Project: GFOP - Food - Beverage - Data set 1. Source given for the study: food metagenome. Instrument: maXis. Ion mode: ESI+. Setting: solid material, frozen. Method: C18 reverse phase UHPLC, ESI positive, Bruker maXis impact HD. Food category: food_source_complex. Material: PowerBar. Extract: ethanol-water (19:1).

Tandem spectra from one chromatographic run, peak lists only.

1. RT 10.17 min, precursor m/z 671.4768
strong [> 10 %]: [573.4936	261.2242	574.4958	669.4774	309.2811	313.2759	317.2502	239.2392	575.4948	155.0106	335.2565	262.2254]
weak [≤ 10 %]: [243.2117	117.0916]

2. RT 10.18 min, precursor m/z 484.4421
strong [> 10 %]: [256.2298	284.2615	257.2321	285.2632]
weak [≤ 10 %]: [274.2379	309.2857	92.0702	144.0842	302.2686	441.3070]

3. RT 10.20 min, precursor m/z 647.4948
strong [> 10 %]: [645.4794	647.4943]
weak [≤ 10 %]: [333.2078	335.2236	309.2837]

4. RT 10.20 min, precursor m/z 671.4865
strong [> 10 %]: [671.4955	669.4783	573.4981	335.2228]
weak [≤ 10 %]: [261.2228	574.4998	309.2804	313.2777	310.2870	117.0922	391.2518	184.0760	317.2484	155.0126]

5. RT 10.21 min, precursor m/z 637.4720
strong [> 10 %]: [637.4738]
weak [≤ 10 %]: [309.2845	283.2662	313.2799	311.2962	323.3016	634.5200	635.5279	284.2728	517.0202	117.0935	275.2036	101.0603	310.2848]

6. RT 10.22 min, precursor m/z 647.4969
strong [> 10 %]: [647.4975	645.4808]
weak [≤ 10 %]: [309.2843	335.2249	184.0760	333.2096	391.2523	519.3766	389.2359	310.2883	313.2791	334.2098]

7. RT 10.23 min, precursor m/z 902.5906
strong [> 10 %]: [599.5139	600.5167	601.5209]
weak [≤ 10 %]: [188.0942	263.2408	220.0394	818.5463]

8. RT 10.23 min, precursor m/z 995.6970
strong [> 10 %]: [995.6955	309.2834	597.4999]
weak [≤ 10 %]: [993.6788	157.1239	683.4620	598.5019	685.4767	310.2862	992.6882	991.6565	335.2238	684.4600	599.4997]

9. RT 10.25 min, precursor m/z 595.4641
strong [> 10 %]: [595.4637	593.4483]
weak [≤ 10 %]: [313.2018	313.2796]

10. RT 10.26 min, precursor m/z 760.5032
strong [> 10 %]: [184.0756	601.5291	617.5255	602.5333	309.2842	164.0101]
weak [≤ 10 %]: [619.4783	760.5032	599.5129	758.5782	618.5247	597.4990	757.5583	717.4604]

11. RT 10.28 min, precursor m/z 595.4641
strong [> 10 %]: [595.4636	593.4474]
weak [≤ 10 %]: [313.2009	309.2822	314.2049]

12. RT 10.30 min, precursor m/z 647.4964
strong [> 10 %]: [647.4970	645.4805]
weak [≤ 10 %]: [335.2233	391.2512	337.2398	313.2770	533.3885	645.9515	336.2250	393.2658	547.3999	184.0759	333.2077	507.3673]

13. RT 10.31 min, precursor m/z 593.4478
strong [> 10 %]: [593.4481	591.4330	313.2037	309.2845	383.3213]
weak [≤ 10 %]: [449.3291	323.3008	393.2668	209.1189	427.3522	394.2691	406.3077	109.1039	405.3048]

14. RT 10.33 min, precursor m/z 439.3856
strong [> 10 %]: [439.3858	183.1764	95.0870	109.1022	85.1032	123.1178	81.0715]
weak [≤ 10 %]: [71.0878	165.1643	83.0875	67.0578	184.1792	96.0908	97.1029]

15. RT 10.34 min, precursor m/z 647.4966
strong [> 10 %]: [647.4969	645.4807]
weak [≤ 10 %]: [335.2227	391.2523	337.2787	336.2270	628.4962	645.9434	311.2956	389.2372	313.2832	533.3962	333.2058	184.0770]

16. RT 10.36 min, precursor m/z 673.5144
strong [> 10 %]: [673.5116	309.2834]
weak [≤ 10 %]: [671.5009	323.2986	335.2227	670.5023	310.2889	184.0754	573.4977	391.2512	337.2415	324.2993	339.2942	375.2540]

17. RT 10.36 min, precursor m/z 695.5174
strong [> 10 %]: [695.5174	309.2823]
weak [≤ 10 %]: [599.5130	595.4791	323.2973	261.2246	597.4993	117.0914	693.5406	310.2874	692.5392	596.4857	101.0604	157.1236]

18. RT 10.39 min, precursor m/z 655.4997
strong [> 10 %]: [653.5067	655.5015]
weak [≤ 10 %]: [309.2822	652.4926]

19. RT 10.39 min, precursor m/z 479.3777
strong [> 10 %]: [479.3770	257.2144	173.0224]
weak [≤ 10 %]: [439.3265	258.2161	279.1950	200.2034	95.0886]

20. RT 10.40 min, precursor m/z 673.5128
strong [> 10 %]: [673.5115	309.2818	323.2972	671.4969]
weak [≤ 10 %]: [573.4948	184.0739	310.2848	324.3019	574.4968	377.2713	319.2314	321.2397	575.5065	261.2248]

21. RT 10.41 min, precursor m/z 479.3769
strong [> 10 %]: [479.3777	309.2823]
weak [≤ 10 %]: [173.0231	257.2176	439.3259	201.1556]

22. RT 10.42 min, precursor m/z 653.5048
strong [> 10 %]: [653.5049	651.4893]
weak [≤ 10 %]: [309.2816]

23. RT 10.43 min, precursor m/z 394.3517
strong [> 10 %]: [394.3519	134.0972]
weak [≤ 10 %]: [323.2634	322.2573	135.1013	133.0888	355.2587]

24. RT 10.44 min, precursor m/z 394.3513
strong [> 10 %]: [394.3517	134.0984]
weak [≤ 10 %]: [323.2615	184.0746	322.2533	135.0990]

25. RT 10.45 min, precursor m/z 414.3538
strong [> 10 %]: [151.0761	191.1076	152.0803	414.3571	150.0678]
weak [≤ 10 %]: [105.0716	177.0924	205.1240]

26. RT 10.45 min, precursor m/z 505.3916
strong [> 10 %]: [505.3938	262.2550]
weak [≤ 10 %]: [309.2766	280.2697	304.2623]

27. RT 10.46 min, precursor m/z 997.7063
strong [> 10 %]: [997.7065]
weak [≤ 10 %]: [685.4728	686.4758	335.2214	995.6918	277.2180	687.4827	295.2289]

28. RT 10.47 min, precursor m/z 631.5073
strong [> 10 %]: [323.2966	277.2182	351.2562	613.4891	337.2764	179.1445	629.4838	309.2817	614.4941	324.3007	151.1129	161.1339	278.2223	135.1179]

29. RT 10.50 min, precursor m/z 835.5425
strong [> 10 %]: [575.5090	576.5117	184.0739]
weak [≤ 10 %]: [577.5159	652.5939	263.2391	634.5835	239.2383]

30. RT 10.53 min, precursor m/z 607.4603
strong [> 10 %]: [607.4604	309.2819]
weak [≤ 10 %]: [310.2836	605.4780	313.2756	101.0597	605.4442	327.2964	277.2198	295.2243	275.2018	351.2552	81.0710	117.0916]

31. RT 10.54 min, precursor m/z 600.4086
strong [> 10 %]: [600.4085]
weak [≤ 10 %]: [309.2796	306.2764	353.1730	325.2758	597.4752	323.2983	307.2649	579.3844	310.2859]

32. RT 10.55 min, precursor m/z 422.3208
strong [> 10 %]: [422.3213	203.1061	217.1222	165.0904	189.0910]
weak [≤ 10 %]: [243.1377	218.1282	407.2964	255.1381	201.0909	204.1147	219.1367	215.1051	231.1384]

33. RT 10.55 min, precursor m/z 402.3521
strong [> 10 %]: [137.0597	177.0912	402.3514	138.0671	136.0523	150.0675	163.0758]
weak [≤ 10 %]: [178.0945	191.1063	149.0602	151.0743]

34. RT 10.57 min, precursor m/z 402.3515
strong [> 10 %]: [137.0597	177.0911	402.3515	138.0667	136.0519	150.0672	163.0751]
weak [≤ 10 %]: [178.0946	191.1080	149.0587	151.0727	109.0650	121.0644]

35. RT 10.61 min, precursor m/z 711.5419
strong [> 10 %]: [711.5423	709.5269]

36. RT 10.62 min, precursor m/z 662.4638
strong [> 10 %]: [309.2795	659.5263	323.2961	660.5332	310.2841	297.2797	117.0908]
weak [≤ 10 %]: [324.3004	662.4629	157.1204	101.0612	660.4534	184.0737	311.2980]

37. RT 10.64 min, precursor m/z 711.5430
strong [> 10 %]: [711.5431]
weak [≤ 10 %]: [709.5267	625.4127	429.2852	615.4979	323.2953	277.2167	626.4149]

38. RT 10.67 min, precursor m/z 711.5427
strong [> 10 %]: [711.5428]
weak [≤ 10 %]: [709.5223	429.2868	613.4814	309.2825	615.5005	430.2872	99.0820	617.5108	117.0919	179.1430	616.5010	355.2838	277.2238]

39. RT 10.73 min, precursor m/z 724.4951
strong [> 10 %]: [724.4942]
weak [≤ 10 %]: [309.2816	262.2571	585.4952	297.2833	586.5029	306.2829	117.0924	310.2856	298.2843	157.1228	546.5347	311.2955	325.2762]

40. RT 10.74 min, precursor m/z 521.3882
strong [> 10 %]: [519.4084	521.3867	355.2874	237.1490]
weak [≤ 10 %]: [299.2250	383.3197	127.1123	321.2054]

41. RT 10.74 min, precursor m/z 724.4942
strong [> 10 %]: [724.4931	262.2551	297.2804]
weak [≤ 10 %]: [309.2820	585.4951	546.5304	263.2594	586.4999	280.2667	117.0897	306.2824	708.5854	298.2877	101.0594]

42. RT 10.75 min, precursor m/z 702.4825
strong [> 10 %]: [702.4797	559.4784]
weak [≤ 10 %]: [309.2824	560.4827	337.2756	184.0766	157.1225	310.2867	561.4850	205.1951	117.0919	306.2857	338.2824	263.2393]

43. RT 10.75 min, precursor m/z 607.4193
strong [> 10 %]: [277.2188	351.2562	589.4906	313.2764	607.4196	179.1444	590.4949	151.1133	161.1332	352.2607	278.2223	605.4823	99.0813	295.2281]

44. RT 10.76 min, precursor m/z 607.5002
strong [> 10 %]: [277.2186	351.2570	589.4892	313.2770	179.1443	590.4935	278.2221	151.1125	99.0816	161.1340	352.2590	314.2800	135.1182	295.2292]

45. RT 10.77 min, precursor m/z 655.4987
strong [> 10 %]: [655.4990]
weak [≤ 10 %]: [309.2818	319.2298	653.4736	615.5075	375.2540	303.2354	411.3526	383.3193	453.3586	549.4957	341.3119	339.2929	261.2260]

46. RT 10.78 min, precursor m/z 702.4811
strong [> 10 %]: [702.4796	559.4800	560.4832]
weak [≤ 10 %]: [337.2765	309.2815	699.5371	184.0755	561.4874	135.1152	117.0932	205.1972	338.2794	109.1018	700.5503]

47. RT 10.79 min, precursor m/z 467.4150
strong [> 10 %]: [467.4150	95.0869	183.1757	109.1016	211.2067]
weak [≤ 10 %]: [85.1023	123.1184	81.0712	83.0868	137.1343	184.1770	71.0877	96.0895	97.1023]

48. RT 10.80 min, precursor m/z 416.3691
strong [> 10 %]: [151.0762	416.3695	150.0683	191.1082	152.0813]
weak [≤ 10 %]: [177.0919	153.0550]

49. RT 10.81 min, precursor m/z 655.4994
strong [> 10 %]: [655.4991	309.2805	319.2273]
weak [≤ 10 %]: [653.4632	337.2788	310.2867	137.1355	341.3107	549.4911	375.2558	157.1194	320.2290	133.0847	652.4563]

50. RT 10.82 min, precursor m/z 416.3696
strong [> 10 %]: [151.0763	416.3701	150.0685	191.1080	152.0815]
weak [≤ 10 %]: [177.0919]

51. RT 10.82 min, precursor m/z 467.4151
strong [> 10 %]: [467.4152	95.0870	109.1023	183.1776	85.1032	211.2082]
weak [≤ 10 %]: [81.0720	123.1188	71.0872	96.0905	137.1344]

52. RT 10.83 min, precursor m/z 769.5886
strong [> 10 %]: [769.5896	184.0751]
weak [≤ 10 %]: [309.2823	767.5698	185.0790	597.4948	766.5341]

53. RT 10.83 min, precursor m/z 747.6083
strong [> 10 %]: [323.2976	324.3010]
weak [≤ 10 %]: [117.0916	309.2815]

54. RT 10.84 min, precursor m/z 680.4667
strong [> 10 %]: [680.4666	309.2808]
weak [≤ 10 %]: [677.4941	323.2959	677.5403	325.3115	99.0813	117.0909	325.2807	678.5476	307.2726	678.4719	310.2839	157.1230]

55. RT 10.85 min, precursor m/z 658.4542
strong [> 10 %]: [658.4534	655.5002	656.5034]
weak [≤ 10 %]: [309.2818	317.2148	373.2432]

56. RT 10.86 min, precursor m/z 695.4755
strong [> 10 %]: [597.4961	598.4995	261.2228	337.2773	599.5057	335.2613]
weak [≤ 10 %]: [263.2398	149.1335	135.1173	317.2515	121.1031	133.1030	338.2815	95.0866]

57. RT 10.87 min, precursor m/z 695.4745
strong [> 10 %]: [597.4963	598.4995	261.2235	599.5056	337.2765	335.2619]
weak [≤ 10 %]: [263.2385	95.0870	121.1023	135.1174	317.2521	155.0114	149.1334	109.1025]

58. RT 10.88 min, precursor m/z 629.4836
strong [> 10 %]: [629.4835	317.2115]
weak [≤ 10 %]: [277.2167	339.2961	309.2816	373.2419	323.2972	151.1133	275.2039	325.3116	318.2144	351.2628	615.5060	313.2803]

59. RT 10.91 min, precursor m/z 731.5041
strong [> 10 %]: [731.5010]
weak [≤ 10 %]: [309.2822	157.1244	728.5396	310.2840	101.0606	117.0904	184.0761	325.2758	729.5027	323.2962	587.4726	175.1396	591.5070]

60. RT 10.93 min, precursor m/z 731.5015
strong [> 10 %]: [731.5013]
weak [≤ 10 %]: [309.2827	101.0595	323.2981	184.0748	728.5422	729.5364	99.0823	117.0913	310.2872	115.0750	157.1219	324.3040	307.2681]

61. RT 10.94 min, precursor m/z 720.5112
strong [> 10 %]: [619.4778	309.2827	597.4949	717.5358	717.4569	620.4806	598.4993	718.5397	310.2869	718.4685	157.1227	120.9677	718.9930	621.4844]

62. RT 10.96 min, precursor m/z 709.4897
strong [> 10 %]: [709.4880]
weak [≤ 10 %]: [309.2821	310.2884	613.4884	101.0602	597.4962	157.1222	175.1326	707.5039	615.5018	164.0104	117.0916	614.4922	99.0824]

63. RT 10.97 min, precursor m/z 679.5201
strong [> 10 %]: [679.5220	676.5289	309.2829]
weak [≤ 10 %]: [677.5308	101.0605	310.2866	117.0934	335.2267	157.1251	675.5239	407.3200	675.9867	637.4748	175.1365]

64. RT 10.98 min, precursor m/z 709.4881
strong [> 10 %]: [709.4884]
weak [≤ 10 %]: [309.2820	613.4896	310.2857	707.1565	707.4887	157.1250	325.2751	117.0920	597.4915	573.4969	614.4966	115.0773	706.8080]

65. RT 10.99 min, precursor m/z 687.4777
strong [> 10 %]: [687.4745	547.4799	685.5499	309.2805]
weak [≤ 10 %]: [548.4828	591.5083	310.2846	573.4993	211.2081	157.1229	263.2386	592.5078	383.3179	123.1168]

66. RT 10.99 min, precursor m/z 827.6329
strong [> 10 %]: [827.6337	599.5135]
weak [≤ 10 %]: [825.6134	600.5140	309.2832	130.0872	324.2994	157.1218	117.0922	826.0671	601.5186	263.2404	323.2983	184.0734]

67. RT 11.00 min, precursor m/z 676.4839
strong [> 10 %]: [309.2818	310.2861	674.4693]
weak [≤ 10 %]: [157.1229	674.9690	335.2202	674.5193	673.5120	99.0822	117.0945	175.1352	115.0761	673.4551	676.4768]

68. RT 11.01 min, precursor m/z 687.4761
strong [> 10 %]: [687.4755	547.4802]
weak [≤ 10 %]: [309.2827	685.5504	548.4818	591.5084	101.0617	573.4978	157.1242	313.2792	263.2417	666.4604	310.2869	685.4574]

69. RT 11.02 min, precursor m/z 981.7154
strong [> 10 %]: [981.7146]
weak [≤ 10 %]: [669.4811	335.2229	685.4779	979.6929	670.4870	671.4905	277.2199	295.2291	686.4755]

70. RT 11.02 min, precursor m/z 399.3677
strong [> 10 %]: [109.0661	399.3682	97.0652	123.0811	381.3586	177.1288	121.1030	159.1181]
weak [≤ 10 %]: [147.1164	98.0697	95.0867	163.1497	185.1320	137.1336]

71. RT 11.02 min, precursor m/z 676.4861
strong [> 10 %]: [309.2828	674.4714	157.1228	674.9713	673.5047	310.2837	673.4691	99.0821]
weak [≤ 10 %]: [323.2951	575.5065	335.2236	101.0608	674.5269	117.0911]

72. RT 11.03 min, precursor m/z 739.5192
strong [> 10 %]: [739.5180	306.2828	597.4948]
weak [≤ 10 %]: [598.5023	307.2857	184.0760	309.2809	639.5077	737.5009	323.2939	337.2806	599.5022	623.5082]

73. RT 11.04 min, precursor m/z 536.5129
strong [> 10 %]: [262.2562	280.2670	263.2593	282.2814]
weak [≤ 10 %]: [250.2564	518.5026	256.2658	281.2723]

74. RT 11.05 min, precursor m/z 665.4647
strong [> 10 %]: [665.4642]
weak [≤ 10 %]: [309.2820	310.2861	495.2740	311.2983	283.2700	551.3349	662.5501	663.4664	332.2749	157.1232	496.2811	323.2950	386.3508]

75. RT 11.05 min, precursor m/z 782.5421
strong [> 10 %]: [782.5403	184.0752]
weak [≤ 10 %]: [186.0547	309.2829	599.5138	600.5154	780.5508	157.1227	779.5473	185.0800	101.0611	263.2414	325.2770	505.3560]

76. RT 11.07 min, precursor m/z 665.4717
strong [> 10 %]: [665.4708]
weak [≤ 10 %]: [495.2787	551.3407	309.2868	607.4083	311.3040	552.3427	439.2166	662.5615	496.2860	386.3541	283.2692	608.4058	310.2871]

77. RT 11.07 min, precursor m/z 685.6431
strong [> 10 %]: [386.3523	384.3362	387.3556	401.3626	547.4865	403.3801	385.3409	682.4897	667.6325]
weak [≤ 10 %]: [355.3105	668.6336	682.9931	105.0732	681.9905]

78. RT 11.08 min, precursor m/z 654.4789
strong [> 10 %]: [309.2868	439.3889	652.4633	651.5546	652.9646	310.2899	652.5494	337.2816	651.4688	397.3058	323.3038	141.0939	321.2509	652.6426]

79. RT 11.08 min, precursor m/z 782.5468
strong [> 10 %]: [782.5486	184.0773]
weak [≤ 10 %]: [186.0581	599.5244	309.2843	185.0811	339.2965	600.5231	779.5460	325.2858	780.5504	779.8643	780.2012	277.2253]

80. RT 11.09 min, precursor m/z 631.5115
strong [> 10 %]: [631.5117]
weak [≤ 10 %]: [319.2334	628.7776	309.2893	629.1133	629.4525	353.2393	375.2644	629.3908	629.5717	323.3092	628.1044	433.3057]

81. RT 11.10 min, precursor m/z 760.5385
strong [> 10 %]: [760.5383]
weak [≤ 10 %]: [309.2882	184.0774	758.5696	757.5934	157.1273	457.2467	617.5330	186.0588	101.0631	310.2912	758.0552	115.0796	325.2815]

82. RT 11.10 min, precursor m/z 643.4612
strong [> 10 %]: [643.4610]
weak [≤ 10 %]: [309.2896	283.2686	310.2888	311.3059	237.1518	101.0656	640.6140	265.1833	411.3610	503.3910	409.3483	412.3617	95.0884]

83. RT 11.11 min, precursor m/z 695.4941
strong [> 10 %]: [695.5039	597.5079	598.5115	261.2301]
weak [≤ 10 %]: [309.2876	337.2834	335.2667	599.5165	263.2444	135.1218	693.4719	149.1362	95.0883	121.1045]

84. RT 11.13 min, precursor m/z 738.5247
strong [> 10 %]: [738.5228	306.2881]
weak [≤ 10 %]: [597.5081	309.2871	184.0782	598.5101	307.2909	337.2848	157.1281	736.5402	310.2909	599.5161	639.5143	735.5235]

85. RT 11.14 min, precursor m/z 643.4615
strong [> 10 %]: [643.4579	283.2721	411.3592	409.3420]
weak [≤ 10 %]: [237.1529	447.3235	309.2871	284.2701	255.2397	439.3941	311.3006	257.2152	410.3464	475.3554]

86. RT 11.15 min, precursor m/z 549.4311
strong [> 10 %]: [549.4308	383.3282	327.2642	405.3105	127.1154]
weak [≤ 10 %]: [384.3309	349.2457	406.3133	355.2971	183.1796	377.2789	109.1053	298.3569	328.2674]

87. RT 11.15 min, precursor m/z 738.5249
strong [> 10 %]: [738.5250]
weak [≤ 10 %]: [306.2890	309.2882	597.5077	598.5106	184.0772	736.5350	310.2904	735.5159	307.2923	717.4970	157.1265	325.2856	311.3000]

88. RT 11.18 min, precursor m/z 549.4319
strong [> 10 %]: [549.4317	383.3284	327.2645	405.3099	127.1145]
weak [≤ 10 %]: [349.2468	384.3338	183.1797	406.3177	328.2673	355.2968	411.3623	350.2485	155.1485]

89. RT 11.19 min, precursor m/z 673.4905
strong [> 10 %]: [673.4916]
weak [≤ 10 %]: [309.2891	670.6520	671.5089	310.2914	320.3067	573.5027	117.0934	121.1040	261.2321	671.6516]

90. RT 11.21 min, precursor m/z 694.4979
strong [> 10 %]: [694.4979]
weak [≤ 10 %]: [597.5115	309.2873	598.5090	261.2279	335.2660	337.2847	310.2929	692.5171	263.2459	411.2867	109.1023	95.0883	599.5242]

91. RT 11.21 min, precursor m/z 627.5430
strong [> 10 %]: [409.3449	439.3933	257.2194	427.3556	410.3485	183.1797	440.3967	227.1706	135.1208]
weak [≤ 10 %]: [153.1322	428.3593	109.1045	258.2231	425.3424]
